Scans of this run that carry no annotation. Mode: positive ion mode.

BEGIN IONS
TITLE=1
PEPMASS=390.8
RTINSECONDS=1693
112.3 4
148.9 100
162.8 3
165.9 1
166.6 54
180.5 5
258.9 3
260.3 16
278.6 81
END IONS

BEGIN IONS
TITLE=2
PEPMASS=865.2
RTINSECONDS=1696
340.1 37
348.6 6
352.1 26
460.5 9
474.8 86
479.5 11
488.0 15
490.8 36
491.7 56
492.4 14
505.6 81
506.6 24
507.3 6
508.2 23
612.3 9
681.1 5
718.8 31
865.1 100
END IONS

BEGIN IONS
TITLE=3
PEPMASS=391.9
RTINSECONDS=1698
111.6 1
112.5 4
120.7 1
148.8 100
149.9 3
162.9 1
165.7 4
166.6 49
167.5 3
177.4 2
180.7 1
259.4 4
260.3 36
261.1 2
277.7 2
278.6 96
279.7 2
END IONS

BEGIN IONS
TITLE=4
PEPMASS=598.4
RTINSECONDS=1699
242.8 5
298.9 9
305.9 9
354.8 20
355.8 6
361.9 16
410.3 11
411.0 17
417.9 18
418.5 7
466.7 7
484.9 8
485.6 23
541.7 100
579.0 9
580.0 11
581.0 5
596.9 10
END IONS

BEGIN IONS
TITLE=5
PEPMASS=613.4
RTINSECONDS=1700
248.8 51
305.3 54
313.9 27
386.4 28
417.4 25
432.1 89
433.2 18
444.5 31
454.8 15
464.7 19
476.4 38
491.9 12
496.3 16
549.2 18
556.8 61
575.2 16
610.5 35
613.4 100
END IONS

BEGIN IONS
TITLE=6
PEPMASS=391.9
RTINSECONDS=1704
112.5 6
148.9 99
149.8 2
162.8 3
166.7 39
167.8 2
180.5 3
258.0 2
259.2 4
260.4 32
261.6 1
278.6 100
279.6 3
END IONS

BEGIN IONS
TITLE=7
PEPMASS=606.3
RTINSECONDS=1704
278.6 2
306.8 2
354.2 1
362.6 2
363.3 2
410.3 7
418.7 2
425.7 4
426.3 6
482.9 2
484.0 2
493.4 44
549.4 100
550.1 20
594.9 11
595.9 7
596.9 1
606.4 3
END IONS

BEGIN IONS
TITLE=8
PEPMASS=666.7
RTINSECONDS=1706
276.6 16
334.5 12
343.8 18
372.4 10
470.9 100
471.7 10
494.2 70
522.3 6
534.9 15
553.9 11
622.0 52
622.8 22
628.6 15
634.8 11
665.1 20
666.9 54
END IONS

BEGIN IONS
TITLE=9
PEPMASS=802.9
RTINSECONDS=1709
577.7 17
589.3 29
637.5 3
663.6 15
724.4 18
754.8 13
767.0 31
785.5 7
787.0 13
791.4 20
799.5 7
802.9 100
END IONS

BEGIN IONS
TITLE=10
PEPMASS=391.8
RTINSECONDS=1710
112.4 4
148.9 100
166.7 48
259.3 3
260.4 33
261.4 1
277.7 2
278.6 91
279.7 1
END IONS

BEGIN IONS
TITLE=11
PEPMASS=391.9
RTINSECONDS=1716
112.5 5
148.9 92
150.0 2
166.6 43
259.0 1
259.6 4
260.4 36
265.4 1
278.6 100
279.5 3
380.1 2
END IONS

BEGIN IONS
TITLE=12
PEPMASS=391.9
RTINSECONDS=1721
111.6 2
112.6 3
148.2 1
148.9 100
149.9 2
165.2 1
166.6 46
258.6 2
260.3 35
278.6 100
END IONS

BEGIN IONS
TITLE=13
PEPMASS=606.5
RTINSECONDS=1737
306.8 2
354.0 1
362.4 2
370.2 2
410.4 6
411.0 2
417.9 3
418.9 5
425.9 2
437.6 4
482.9 1
493.4 27
494.0 8
549.5 100
550.2 16
594.9 4
596.0 6
END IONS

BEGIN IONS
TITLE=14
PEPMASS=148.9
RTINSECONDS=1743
72.8 2
89.7 2
102.6 1
115.6 2
116.6 41
120.7 5
129.9 6
131.9 1
134.3 1
145.7 5
148.8 100
END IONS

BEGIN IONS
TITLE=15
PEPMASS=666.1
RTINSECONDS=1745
368.1 16
419.4 9
422.4 13
445.5 38
471.0 36
491.7 86
501.5 7
503.8 16
512.1 23
557.2 18
567.2 7
595.2 13
609.1 41
624.6 8
637.0 18
650.7 24
666.3 100
END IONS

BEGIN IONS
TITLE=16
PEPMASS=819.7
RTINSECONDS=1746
368.8 27
427.9 58
531.2 67
676.1 42
730.3 81
755.6 55
756.9 20
759.7 41
773.0 11
804.9 14
809.5 100
END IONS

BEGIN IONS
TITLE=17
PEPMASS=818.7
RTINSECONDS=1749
297.8 69
300.3 51
358.5 49
623.2 69
672.6 49
679.7 50
706.0 48
720.3 83
756.9 45
757.7 11
772.2 24
818.5 100
END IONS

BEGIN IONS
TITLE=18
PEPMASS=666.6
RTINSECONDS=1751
299.5 12
359.3 32
361.1 10
414.8 17
471.3 100
488.4 25
534.8 9
578.6 53
601.4 24
623.2 14
628.3 9
650.3 27
665.0 27
666.2 76
END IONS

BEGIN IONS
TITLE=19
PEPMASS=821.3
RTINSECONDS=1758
345.4 24
431.3 17
624.8 24
643.6 5
674.1 20
682.0 18
699.9 75
774.2 100
803.4 21
821.1 22
END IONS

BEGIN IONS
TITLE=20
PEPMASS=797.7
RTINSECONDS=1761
575.7 38
658.1 22
662.9 60
666.1 100
702.2 38
726.6 48
779.0 72
END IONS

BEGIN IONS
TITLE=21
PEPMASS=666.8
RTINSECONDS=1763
311.2 16
332.6 6
342.6 29
359.6 9
405.9 8
471.1 77
471.8 41
474.5 11
524.1 9
568.5 9
609.8 25
620.9 62
630.1 100
630.7 10
635.0 52
649.1 16
650.1 23
END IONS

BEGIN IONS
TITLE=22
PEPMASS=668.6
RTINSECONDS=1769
268.8 16
338.4 16
348.5 17
359.9 27
365.1 11
472.3 79
473.0 54
500.2 25
501.0 14
509.4 11
540.0 20
579.5 20
588.3 29
609.0 13
639.1 13
650.4 16
668.2 100
668.9 18
END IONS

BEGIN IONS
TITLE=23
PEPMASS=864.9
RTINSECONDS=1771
308.3 4
317.0 8
334.4 21
351.5 8
352.6 24
383.2 3
474.9 100
486.7 10
488.8 7
490.6 17
491.8 18
492.4 21
505.8 15
506.6 8
551.6 8
753.3 9
856.1 21
864.6 4
END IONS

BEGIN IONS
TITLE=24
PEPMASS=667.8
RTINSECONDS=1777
361.2 19
368.4 10
373.1 8
385.5 5
401.5 14
409.2 17
415.3 7
451.0 7
467.9 4
472.1 100
493.6 5
510.6 5
518.2 4
603.3 8
610.9 7
648.7 7
650.4 42
667.7 44
END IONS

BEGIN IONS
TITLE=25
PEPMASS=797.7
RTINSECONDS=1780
327.2 39
369.6 40
505.7 29
587.5 18
605.7 67
669.2 10
744.5 31
757.2 15
779.8 9
787.6 5
788.4 19
797.3 100
END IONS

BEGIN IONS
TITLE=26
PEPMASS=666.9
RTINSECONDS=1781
226.9 8
266.7 5
314.2 8
415.1 14
461.0 16
464.3 5
471.2 100
484.1 6
489.8 6
571.1 3
608.3 5
610.2 4
634.8 16
636.7 6
638.4 11
648.9 6
651.0 7
666.6 23
END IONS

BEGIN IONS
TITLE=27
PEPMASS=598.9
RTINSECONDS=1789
243.4 8
298.2 6
299.2 10
354.0 5
355.0 18
355.9 13
402.7 10
410.5 9
411.3 26
467.0 6
468.9 8
485.1 8
486.1 34
542.1 100
543.2 6
579.2 8
580.0 8
580.9 18
END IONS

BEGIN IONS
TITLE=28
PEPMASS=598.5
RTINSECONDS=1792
242.4 8
298.4 10
299.1 15
354.6 24
355.2 14
356.7 5
402.4 6
410.6 13
411.3 14
418.1 12
467.8 8
484.2 7
485.4 20
486.1 5
541.7 100
578.8 9
579.9 14
596.5 5
END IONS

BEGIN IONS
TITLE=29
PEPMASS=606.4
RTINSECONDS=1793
306.1 1
362.6 3
410.2 6
411.0 2
416.2 2
418.0 2
418.8 4
425.9 3
437.0 4
493.4 40
494.0 6
548.9 3
549.6 100
550.2 12
595.0 9
596.0 7
596.9 2
606.4 2
END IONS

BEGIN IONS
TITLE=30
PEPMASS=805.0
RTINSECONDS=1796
412.4 2
413.0 100
414.0 56
552.0 3
553.0 4
608.1 4
608.9 3
690.8 2
692.9 1
730.2 5
757.8 3
805.2 2
END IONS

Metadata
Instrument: LCQ Advantage
Treatment: untreated
Run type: medium control
Title: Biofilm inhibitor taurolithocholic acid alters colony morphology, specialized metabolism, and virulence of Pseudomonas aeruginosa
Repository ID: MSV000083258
